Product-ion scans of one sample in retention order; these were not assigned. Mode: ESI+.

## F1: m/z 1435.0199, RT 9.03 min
166.1331 : 59, 209.0185 : 61, 261.3192 : 62, 353.6688 : 73, 656.3539 : 89, 842.5348 : 76, 1431.2089 : 100

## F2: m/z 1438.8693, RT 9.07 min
129.1020 : 66, 136.8865 : 29, 153.0215 : 30, 167.8798 : 35, 318.3729 : 44, 324.0182 : 43, 431.1503 : 56, 564.9630 : 49, 613.3140 : 51, 658.0209 : 44, 1068.1475 : 50, 1245.5428 : 44, 1359.5043 : 49, 1435.9332 : 100, 1437.2928 : 57

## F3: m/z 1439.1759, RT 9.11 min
138.1617 : 30, 148.8456 : 29, 153.0531 : 33, 157.1122 : 32, 176.9668 : 33, 344.4249 : 42, 395.4184 : 44, 411.2252 : 45, 417.2989 : 43, 463.0297 : 44, 1119.5752 : 56, 1315.3003 : 55, 1333.0529 : 50, 1428.5515 : 61, 1433.4510 : 58, 1435.5530 : 99, 1436.6941 : 77, 1437.4552 : 100

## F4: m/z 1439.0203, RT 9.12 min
132.0840 : 34, 198.1988 : 53, 198.2126 : 46, 205.2156 : 57, 228.1208 : 46, 277.0005 : 51, 302.9135 : 47, 330.3386 : 50, 396.1826 : 59, 400.2631 : 49, 895.4530 : 56, 1021.9244 : 58, 1140.7638 : 61, 1206.4415 : 73, 1430.4038 : 67, 1432.5469 : 84, 1434.1617 : 73, 1437.2522 : 100

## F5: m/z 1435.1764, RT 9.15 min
136.0756 : 50, 147.0566 : 56, 153.0728 : 60, 183.2104 : 54, 203.0428 : 58, 659.5897 : 73, 718.3365 : 91, 792.1105 : 80, 903.3831 : 75, 903.5080 : 77, 967.0543 : 69, 1084.0879 : 69, 1355.0123 : 79, 1385.8252 : 80, 1420.0438 : 89, 1423.4596 : 93, 1424.9259 : 89, 1425.1718 : 100

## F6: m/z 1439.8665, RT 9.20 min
128.8760 : 26, 138.9619 : 26, 142.8535 : 32, 155.1943 : 33, 170.1673 : 34, 213.7620 : 37, 264.1376 : 43, 331.3637 : 45, 403.4448 : 45, 518.9017 : 48, 604.6514 : 45, 863.0203 : 42, 1107.3676 : 46, 1356.9653 : 100

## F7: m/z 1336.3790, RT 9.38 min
202.8848 : 33, 245.9485 : 33, 256.1302 : 41, 278.1794 : 36, 303.3082 : 43, 679.3018 : 42, 764.1481 : 40, 1282.7126 : 100, 1329.6624 : 46, 1334.7346 : 47

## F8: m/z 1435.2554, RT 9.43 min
175.9629 : 43, 178.2172 : 47, 191.9322 : 41, 294.7678 : 43, 338.1565 : 52, 515.3950 : 52, 836.0822 : 62, 939.4545 : 48, 1144.6511 : 75, 1323.8838 : 100, 1366.1918 : 86, 1416.8793 : 54, 1431.0173 : 55, 1432.7810 : 65

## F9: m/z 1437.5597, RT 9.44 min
131.0801 : 33, 135.0770 : 34, 147.8390 : 38, 168.1633 : 43, 175.0822 : 41, 204.8473 : 43, 299.6800 : 46, 306.8275 : 51, 480.0737 : 48, 518.1224 : 57, 614.4482 : 50, 640.0411 : 51, 1327.1531 : 71, 1403.0667 : 100, 1428.2861 : 78

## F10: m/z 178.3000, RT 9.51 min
89.9221 : 76, 91.0542 : 82, 102.8560 : 75, 134.0963 : 100

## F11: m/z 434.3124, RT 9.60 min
243.8469 : 1, 305.3409 : 1, 376.2602 : 14, 377.2653 : 2, 434.3132 : 100

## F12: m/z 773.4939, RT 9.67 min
127.9157 : 15, 228.8218 : 19, 398.2419 : 100, 487.5014 : 32

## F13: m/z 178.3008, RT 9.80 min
91.0544 : 100, 117.0567 : 93, 134.9137 : 87

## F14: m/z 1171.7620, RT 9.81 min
113.0029 : 18, 145.8950 : 27, 152.9696 : 25, 181.8640 : 30, 203.0604 : 29, 262.8080 : 32, 294.1364 : 32, 392.1272 : 36, 458.8414 : 33, 622.0375 : 32, 913.8343 : 40, 1002.3142 : 100, 1068.2961 : 47

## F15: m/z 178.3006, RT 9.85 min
63.0527 : 90, 134.0964 : 100

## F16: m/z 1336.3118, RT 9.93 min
138.9374 : 25, 148.9050 : 27, 220.9836 : 37, 520.1176 : 38, 617.3361 : 38, 807.8285 : 43, 901.3981 : 43, 1333.6578 : 100

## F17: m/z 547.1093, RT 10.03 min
119.0854 : 12, 120.0887 : 7, 132.9048 : 100, 416.2147 : 4, 547.1096 : 11

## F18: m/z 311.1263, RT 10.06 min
87.0932 : 4, 107.1229 : 5, 142.9384 : 54, 150.8859 : 5, 311.1262 : 100

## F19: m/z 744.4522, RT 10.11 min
87.0443 : 17, 89.0602 : 38, 105.0706 : 100, 119.1374 : 14, 133.0869 : 47, 133.1472 : 13, 165.0919 : 15, 177.1128 : 23, 188.0833 : 14, 202.0813 : 16, 225.1284 : 24, 269.1396 : 14, 269.1551 : 33, 315.7338 : 14, 455.8757 : 17, 714.3705 : 16, 727.4296 : 52, 744.4590 : 66

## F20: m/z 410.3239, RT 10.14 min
127.9075 : 5, 144.8129 : 4, 151.0494 : 4, 161.1673 : 5, 190.2135 : 4, 192.1605 : 4, 196.0263 : 5, 207.8514 : 5, 306.7002 : 5, 326.1617 : 8, 335.0778 : 5, 336.1471 : 8, 395.2015 : 5, 410.3237 : 100

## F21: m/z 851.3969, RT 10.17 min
218.1913 : 10, 437.1931 : 100, 443.6866 : 11, 512.6167 : 13

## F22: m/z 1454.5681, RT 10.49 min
155.0781 : 46, 212.1936 : 60, 312.0901 : 62, 458.0151 : 57, 548.8093 : 62, 768.3557 : 69, 931.9183 : 84, 1277.6299 : 67, 1451.8083 : 93, 1452.8312 : 100

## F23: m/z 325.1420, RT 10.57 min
142.9383 : 85, 177.0754 : 29, 184.7874 : 32, 325.1421 : 100

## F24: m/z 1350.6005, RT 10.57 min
148.1860 : 27, 228.8443 : 35, 313.1100 : 36, 813.7376 : 41, 1213.8400 : 42, 1297.0138 : 100, 1297.1801 : 75, 1332.9231 : 48

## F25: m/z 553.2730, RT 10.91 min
105.0334 : 14, 495.2209 : 100, 495.2628 : 3

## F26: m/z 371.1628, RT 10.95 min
78.9246 : 2, 85.9855 : 2, 106.9184 : 2, 147.0000 : 2, 284.3492 : 2, 371.1634 : 100

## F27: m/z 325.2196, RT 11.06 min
69.0719 : 5, 71.0854 : 10, 89.0185 : 5, 109.9574 : 5, 195.0840 : 14, 200.8891 : 5, 213.0944 : 14, 216.9991 : 6, 271.7629 : 5, 325.2195 : 100

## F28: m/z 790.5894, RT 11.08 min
90.0120 : 38, 93.0189 : 40, 98.0854 : 43, 152.1403 : 61, 175.1328 : 92, 195.0626 : 78, 251.9876 : 80, 263.7079 : 84, 274.0135 : 79, 276.2530 : 100, 321.6964 : 89, 389.9599 : 84, 392.0400 : 74, 590.6138 : 90, 636.1669 : 94, 668.3043 : 89

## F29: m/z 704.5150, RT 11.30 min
85.1017 : 18, 89.0602 : 100, 112.1133 : 16, 133.0869 : 72, 153.9031 : 16, 177.1132 : 44, 199.0014 : 16, 245.9673 : 16, 288.6935 : 18, 300.8806 : 17, 328.3716 : 19, 413.7012 : 18, 429.4209 : 18, 478.7566 : 18, 547.3362 : 30, 601.8524 : 20, 687.4901 : 41, 704.5192 : 68

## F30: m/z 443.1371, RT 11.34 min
80.9477 : 6, 251.1737 : 3, 322.1427 : 4, 385.1787 : 100, 402.1558 : 6, 443.1369 : 8

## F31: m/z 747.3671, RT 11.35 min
83.0398 : 4, 385.1814 : 86, 426.2079 : 11, 747.3726 : 100

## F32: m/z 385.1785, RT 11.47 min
62.0014 : 2, 79.9845 : 2, 216.8927 : 2, 338.3723 : 2, 385.1791 : 100

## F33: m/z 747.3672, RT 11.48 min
150.1931 : 16, 218.9646 : 18, 268.7768 : 18, 269.9962 : 16, 385.1813 : 98, 390.9518 : 19, 407.3612 : 16, 479.9096 : 22, 616.4287 : 19, 674.1094 : 18, 747.3734 : 100

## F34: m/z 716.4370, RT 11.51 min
89.0602 : 67, 105.0706 : 100, 121.0656 : 32, 133.0867 : 43, 147.0807 : 48, 164.8646 : 27, 180.8368 : 24, 225.1289 : 51, 286.1584 : 28, 288.7966 : 26, 330.1154 : 30, 373.2202 : 36, 465.3209 : 27, 527.6413 : 25, 595.3529 : 31, 699.4112 : 63, 714.7468 : 30, 716.4443 : 34

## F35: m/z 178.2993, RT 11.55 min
77.0556 : 100

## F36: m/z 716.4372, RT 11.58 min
86.0993 : 10, 89.0602 : 42, 105.0705 : 100, 133.0868 : 36, 147.0810 : 22, 148.0640 : 10, 162.0078 : 11, 188.0480 : 11, 214.7566 : 10, 225.1292 : 39, 298.3425 : 13, 338.0475 : 12, 343.2274 : 11, 344.7260 : 12, 369.6804 : 12, 373.2181 : 23, 395.3596 : 13, 478.0462 : 12, 536.1339 : 11, 595.3535 : 29, 699.4144 : 38, 716.4441 : 24

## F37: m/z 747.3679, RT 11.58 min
83.0397 : 3, 385.1812 : 78, 426.2076 : 7, 747.3724 : 100

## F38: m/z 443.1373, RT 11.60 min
75.9766 : 5, 100.0375 : 5, 102.0910 : 5, 178.2320 : 4, 179.1849 : 4, 203.7901 : 5, 266.0470 : 5, 370.2344 : 6, 385.1532 : 8, 385.1783 : 100

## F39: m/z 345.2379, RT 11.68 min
62.9817 : 37, 70.0733 : 5, 121.0641 : 7, 169.1273 : 7, 345.2377 : 100

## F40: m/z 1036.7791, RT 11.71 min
110.9906 : 7, 115.9017 : 6, 137.1128 : 9, 150.1571 : 10, 196.8120 : 10, 273.0182 : 12, 466.9957 : 13, 477.8061 : 13, 534.5242 : 100, 686.3196 : 13, 776.7430 : 25, 976.3179 : 13

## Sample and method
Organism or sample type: Bifidobacterium longum
Acquired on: Orbitrap Fusion Lumos
Preparation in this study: Culture extracted with methanol-water (4:1); reverse-phase C18 LC-MS, positive electrospray, Orbitrap Fusion Lumos.
Method: C18 reverse phase, positive ESI, Orbitrap Fusion Lumos
Extract: methanol-water (4:1)
Material: culture
Treatment: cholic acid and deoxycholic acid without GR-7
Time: 8 hours
Title: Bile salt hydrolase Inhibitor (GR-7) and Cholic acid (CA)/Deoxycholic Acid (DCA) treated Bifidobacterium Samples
